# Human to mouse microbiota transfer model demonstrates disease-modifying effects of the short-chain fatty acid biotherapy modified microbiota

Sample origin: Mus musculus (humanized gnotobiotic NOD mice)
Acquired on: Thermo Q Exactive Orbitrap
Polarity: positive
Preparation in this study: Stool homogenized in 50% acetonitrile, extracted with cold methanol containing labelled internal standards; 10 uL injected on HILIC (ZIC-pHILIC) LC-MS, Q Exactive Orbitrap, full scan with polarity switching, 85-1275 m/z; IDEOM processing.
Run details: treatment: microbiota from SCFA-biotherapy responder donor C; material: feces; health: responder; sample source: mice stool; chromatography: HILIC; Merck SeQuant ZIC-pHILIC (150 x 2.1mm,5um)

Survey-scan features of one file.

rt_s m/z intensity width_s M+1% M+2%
321 508.401 1.5e6 55 - -
321 373.142 1.2e6 52 - -
321 338.174 1.0e6 15 - -
322 367.150 2.2e6 28 - -
322 265.098 1.7e6 49 - -
322 250.108 1.4e6 60 - -
322 299.173 1.4e6 25 - -
322 379.152 1.4e6 54 - -
322 440.361 1.3e6 52 - -
323 324.159 4.0e6 32 - -
323 254.114 2.1e6 28 - -
323 334.129 1.8e6 27 - -
323 304.152 1.6e6 25 - -
323 301.177 1.5e6 40 - -
323 325.157 1.1e6 54 - -
323 437.194 1.1e6 14 - -
324 263.103 1.9e6 63 - -
324 170.118 1.7e6 19 - -
325 206.084 2.3e6 50 - -
325 133.101 1.8e6 52 - -
325 373.173 1.4e6 36 - -
325 237.149 1.4e6 64 - -
325 565.168 1.1e6 21 - -
326 229.182 1.3e6 27 - -
326 317.152 1.2e6 15 - -
327 105.055 3.5e6 45 - -
327 196.127 1.1e6 25 - -
328 212.137 1.9e6 41 - -
328 237.124 1.7e6 59 - -
328 312.193 1.4e6 49 - -
330 316.138 1.3e6 37 - -
330 476.411 1.2e6 58 - -
330 287.125 1.0e6 69 - -
331 491.374 2.8e6 79 - -
331 191.092 2.6e6 55 - -
331 459.383 2.6e6 53 - -
331 212.150 1.6e6 26 - -
331 365.142 1.3e6 45 - -
331 423.363 4.6e6 51 33 -
331 473.363 3.5e6 84 37 -
